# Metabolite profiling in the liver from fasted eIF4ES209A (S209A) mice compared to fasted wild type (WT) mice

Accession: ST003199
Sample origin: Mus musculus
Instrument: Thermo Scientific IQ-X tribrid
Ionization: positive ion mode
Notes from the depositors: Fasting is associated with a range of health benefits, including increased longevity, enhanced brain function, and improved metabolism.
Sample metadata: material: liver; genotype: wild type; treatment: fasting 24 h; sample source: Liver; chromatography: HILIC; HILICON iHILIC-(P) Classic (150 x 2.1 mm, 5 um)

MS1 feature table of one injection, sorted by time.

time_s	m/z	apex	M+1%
362	569.159	9.1e4	-
362	591.141	7.7e4	-
362	146.118	7.3e4	-
362	236.107	7.0e4	-
362	262.091	6.1e4	-
362	154.038	5.5e4	-
362	155.082	5.2e4	-
362	400.116	5.1e4	-
364	327.159	4.9e5	16
364	83.547	3.5e5	-
364	83.546	2.8e5	-
364	114.091	2.8e5	-
364	344.134	1.5e5	-
364	364.118	1.1e5	-
364	228.054	1.0e5	-
364	189.114	9.8e4	-
364	246.080	9.5e4	-
364	169.134	8.9e4	-
364	116.061	8.0e4	-
364	231.144	7.8e4	-
364	141.999	7.0e4	-
364	243.109	6.7e4	-
364	284.135	6.1e4	-
364	158.081	5.5e4	-
364	378.228	4.4e4	-
364	228.232	4.2e4	-
364	83.797	4.2e4	-
364	231.124	4.0e4	-
364	518.153	3.9e4	-
365	496.340	5.2e5	-
365	346.187	4.7e5	21
365	116.077	4.1e5	-
365	806.569	3.2e5	52
365	758.569	2.7e5	-
365	782.568	1.5e5	-
365	160.089	1.1e5	-
365	489.230	9.2e4	-
365	176.092	8.2e4	-
365	498.282	7.1e4	-
365	261.116	5.0e4	-
365	161.094	4.9e4	-
367	116.078	2.1e5	-
367	70.067	8.4e4	-
367	98.060	4.6e4	-
367	337.161	4.3e4	-
367	279.160	4.0e4	-
369	678.291	2.2e5	92
369	288.203	1.1e5	-
369	219.019	1.1e5	-
369	410.111	7.6e4	-
369	312.149	4.4e4	-
369	71.062	4.4e4	-
370	348.202	4.4e5	14
370	116.064	2.5e5	27
370	146.980	2.1e5	-
370	116.063	1.9e5	-
370	248.113	1.3e5	-
370	116.080	1.3e5	-
370	296.080	1.3e5	-
370	260.197	9.2e4	-
370	404.149	8.6e4	-
370	115.743	8.5e4	-
370	376.151	7.4e4	-
370	194.154	7.3e4	-
370	322.056	6.5e4	-
370	221.017	6.5e4	-
370	211.119	6.3e4	-
370	279.094	5.3e4	-
370	597.201	4.6e4	-
370	429.246	4.3e4	-
370	203.049	3.9e4	-
370	123.964	3.6e4	-
372	203.139	4.8e5	-
372	157.097	3.7e5	11
372	292.176	1.8e5	-
372	132.066	1.7e5	-
372	242.125	1.7e5	-
372	306.081	1.7e5	-
372	118.123	1.6e5	-
372	363.134	1.2e5	26
372	130.123	1.1e5	-
372	187.108	9.8e4	-
372	262.165	8.8e4	-
372	421.164	7.1e4	-
372	114.055	7.0e4	-
372	313.176	6.7e4	-
372	291.101	6.6e4	-
372	153.054	5.5e4	-
372	495.187	3.6e4	-
373	113.107	3.0e5	-
373	202.119	3.0e5	-
375	241.117	5.8e5	-
375	102.091	3.7e5	-
375	125.071	3.0e5	-
375	267.137	2.1e5	-
375	128.071	9.6e4	-
376	262.111	5.6e5	-
376	100.076	3.1e5	-
376	148.097	2.1e5	-
376	122.071	1.9e5	-
376	98.071	9.2e4	-
376	219.134	7.8e4	-
376	584.206	6.6e4	-
378	120.102	4.7e5	-
378	204.087	3.1e5	-
378	262.129	2.6e5	-
378	152.071	2.6e5	-
378	249.108	2.5e5	-
378	252.144	1.9e5	-
378	175.054	1.4e5	-
378	222.097	1.1e5	-
378	250.119	1.1e5	-
378	109.076	9.7e4	-
378	353.220	9.6e4	-
378	300.127	9.3e4	-
378	400.245	7.2e4	-
378	149.023	6.3e4	-
378	245.107	6.2e4	-
378	158.097	5.9e4	-
378	147.113	5.1e4	-
378	186.113	4.7e4	-
378	167.082	4.6e4	-
378	186.087	3.9e4	-
379	270.110	5.5e5	-
379	290.130	3.9e5	-
379	344.135	3.9e5	-
379	274.111	2.4e5	-
379	147.044	2.4e5	-
379	298.096	1.9e5	-
379	343.162	1.1e5	-
379	308.091	1.1e5	-
379	231.086	1.1e5	-
379	85.029	9.2e4	-
379	158.154	7.7e4	-
379	151.042	7.0e4	-
379	115.123	6.6e4	-
379	134.060	6.2e4	-
379	245.150	5.0e4	-
379	174.128	4.8e4	-
379	96.044	4.6e4	-
381	123.044	3.2e5	-
381	231.170	3.1e5	-
381	81.045	2.4e5	-
381	796.071	2.2e5	95
381	74.096	2.2e5	-
381	119.049	1.8e5	-
381	72.790	1.7e5	-
381	72.791	1.6e5	-
381	291.464	1.6e5	-
381	288.865	1.4e5	-
381	255.091	1.2e5	-
381	121.966	8.1e4	-
381	183.078	7.8e4	-
381	315.109	7.1e4	-
381	150.055	6.9e4	-
381	204.098	6.7e4	-
381	172.133	6.5e4	-
381	155.154	5.3e4	-
381	115.050	4.5e4	-
382	376.197	5.3e5	12
382	331.162	4.6e5	-
382	230.102	3.4e5	-
382	354.128	3.3e5	-
382	361.118	3.0e5	-
382	126.091	2.9e5	-
382	274.176	2.7e5	-
382	290.196	2.7e5	-
382	808.146	2.3e5	-
382	229.118	2.3e5	-
382	381.160	2.2e5	-
382	439.102	2.2e5	-
382	87.351	2.2e5	-
382	86.060	2.0e5	-
382	366.159	1.6e5	-
382	370.102	1.5e5	-
382	144.102	1.5e5	-
382	173.092	1.5e5	-
382	345.116	1.4e5	-
382	348.071	1.3e5	-
382	87.353	1.3e5	-
382	116.107	1.1e5	-
382	217.119	1.1e5	-
382	258.134	1.1e5	-
382	125.090	1.1e5	-
382	214.100	9.0e4	-
382	212.165	7.3e4	-
382	87.463	7.2e4	-
382	189.087	6.4e4	-
382	130.159	4.5e4	-
382	250.093	4.4e4	-
384	320.171	4.9e5	-
384	304.176	2.8e5	-
384	100.112	2.2e5	-
384	178.107	2.0e5	-
384	261.079	1.9e5	-
384	306.155	1.9e5	-
384	588.111	1.6e5	-
384	271.166	1.4e5	-
384	84.081	1.1e5	-
384	168.077	5.2e4	-
385	261.145	3.5e5	-
387	302.087	3.6e5	-
387	173.021	2.3e5	-
389	162.656	4.0e5	-
389	269.040	3.8e5	-
389	161.571	3.3e5	-
389	388.129	1.9e5	-
390	162.127	5.7e5	-
390	307.096	1.7e5	-
390	208.170	1.7e5	-
392	279.192	3.3e5	-
392	240.054	3.2e5	-
392	258.064	2.6e5	-
393	133.061	2.2e5	-
395	166.053	5.1e5	-
395	189.030	2.8e5	-
395	378.137	1.7e5	-
396	476.229	1.4e5	-
397	224.113	4.6e5	-
397	219.048	2.5e5	-
397	86.060	1.7e5	-
397	190.082	1.5e5	-
397	206.102	1.4e5	-
397	147.115	9.4e4	-
397	261.108	8.9e4	-
397	173.056	8.2e4	-
399	264.108	4.5e5	-
399	275.124	2.7e5	-
399	344.092	1.6e5	-
399	537.155	1.6e5	-
399	189.123	1.4e5	-
399	83.546	1.4e5	-
399	101.060	1.4e5	-
399	270.112	1.1e5	-
399	257.084	1.1e5	-
399	243.098	1.1e5	-
399	234.134	9.8e4	-
399	83.547	9.8e4	-
399	188.092	9.6e4	-
399	115.123	8.2e4	-
399	172.153	7.5e4	-
399	266.123	6.7e4	-
400	369.214	4.1e5	-
400	198.089	3.2e5	-
400	292.096	2.1e5	-
400	264.127	2.1e5	-
400	101.071	1.9e5	-
400	402.149	1.9e5	-
400	485.199	1.9e5	-
400	388.174	1.4e5	-
400	127.050	1.2e5	-
400	80.049	1.0e5	-
400	486.281	8.3e4	-
400	260.124	7.8e4	-
400	105.068	7.7e4	-
400	117.074	6.9e4	-
400	288.145	3.9e4	-
402	178.107	5.6e5	-
402	582.201	4.7e5	23
402	298.142	4.6e5	-
402	194.085	4.1e5	-
402	83.060	3.1e5	-
402	102.128	3.1e5	-
402	220.118	2.5e5	-
402	342.132	2.4e5	-
402	207.124	2.0e5	-
402	255.091	1.3e5	-
402	130.063	1.1e5	-
402	217.155	1.1e5	-
402	214.100	9.7e4	-
402	260.149	7.4e4	-
402	336.141	7.4e4	-
402	505.167	6.6e4	-
402	165.058	5.7e4	-
402	240.108	5.1e4	-
402	228.232	3.9e4	-
402	120.102	3.5e4	-
403	118.090	5.3e5	-
403	147.076	4.5e5	7
403	190.119	3.6e5	-
403	309.130	2.7e5	-
403	104.074	2.5e5	-
403	98.071	2.2e5	-
403	471.185	2.0e5	33
403	196.073	1.8e5	-
403	250.051	1.6e5	-
403	288.101	1.2e5	-
403	572.196	1.1e5	-
403	122.071	1.0e5	-
403	130.086	1.0e5	-
403	212.107	9.6e4	-
403	438.156	8.7e4	-
403	365.113	8.7e4	-
403	70.065	7.8e4	-
403	201.124	7.3e4	-
403	157.061	7.0e4	-
403	744.254	7.0e4	-
403	404.124	6.3e4	-
403	157.097	6.2e4	-
403	218.139	5.7e4	-
403	370.247	5.4e4	-
403	387.214	4.8e4	-
403	124.059	4.7e4	-
405	112.076	2.7e5	-
405	247.129	2.4e5	-
405	400.133	1.8e5	-
405	533.167	1.6e5	-
405	185.627	1.4e5	-
405	341.146	1.3e5	-
405	119.083	1.1e5	-
405	197.090	9.7e4	-
405	305.135	9.6e4	-
405	129.102	8.4e4	-
405	82.065	8.2e4	-
405	219.098	8.1e4	-
405	347.182	7.7e4	-
405	867.038	7.6e4	-
405	329.174	6.6e4	-
405	176.105	4.5e4	-
405	423.183	4.1e4	-
406	274.188	4.0e5	14
406	315.086	2.9e5	-
406	234.097	2.7e5	-
406	144.077	2.2e5	-
406	304.101	1.4e5	-
406	272.126	1.2e5	-
406	156.102	1.1e5	-
406	524.203	1.1e5	-
406	453.166	9.8e4	-
406	201.016	7.2e4	-
406	722.532	6.9e4	-
406	109.076	5.3e4	-
406	227.185	4.6e4	-
408	132.066	4.0e5	-
408	388.058	4.0e5	13
408	179.049	1.5e5	-
408	230.096	1.0e5	-
408	343.235	8.4e4	-
408	263.160	7.1e4	-
408	824.149	5.9e4	-
408	386.158	5.2e4	-
408	419.178	4.7e4	-
408	96.044	4.5e4	-
408	257.150	4.2e4	-
408	360.141	3.8e4	-
408	111.092	3.7e4	-
408	423.198	3.7e4	-
410	274.092	5.0e5	12
410	292.103	2.7e5	20
410	132.077	1.9e5	-
410	125.071	1.8e5	-
410	378.213	1.7e5	-
410	332.146	1.6e5	-
410	87.279	8.2e4	-
410	239.139	8.1e4	-
410	722.366	7.4e4	167
410	189.114	6.8e4	-
410	134.027	6.8e4	-
410	225.087	6.7e4	-
410	87.280	6.2e4	-
410	583.172	5.7e4	-
410	353.138	5.6e4	-
410	289.177	5.5e4	-
410	666.132	5.0e4	-
410	330.204	4.2e4	-
411	160.097	3.6e5	-
411	252.144	3.2e5	9
411	95.060	2.8e5	-
411	246.182	2.5e5	-
411	111.055	2.4e5	-
411	88.112	2.2e5	-
411	76.039	2.0e5	-
411	112.087	1.7e5	-
411	429.156	1.6e5	-
411	88.076	1.4e5	-
411	206.140	1.3e5	-
411	485.199	1.2e5	-
411	324.149	1.2e5	-
411	72.081	1.2e5	-
411	288.193	1.2e5	-
411	265.086	1.1e5	-
411	344.089	1.1e5	-
411	342.168	1.1e5	-
411	99.055	1.1e5	-
411	169.134	1.1e5	-
411	312.194	9.4e4	-
411	866.638	9.2e4	-
411	118.063	9.1e4	-
411	169.097	9.1e4	-
411	560.206	8.8e4	-
411	866.838	8.6e4	-
411	866.437	8.5e4	-
411	166.098	8.4e4	-
411	194.154	8.3e4	-
411	348.071	8.0e4	-
411	867.239	7.9e4	-
411	358.163	7.4e4	-
411	349.139	6.9e4	-
411	84.081	6.6e4	-
411	125.090	6.2e4	-
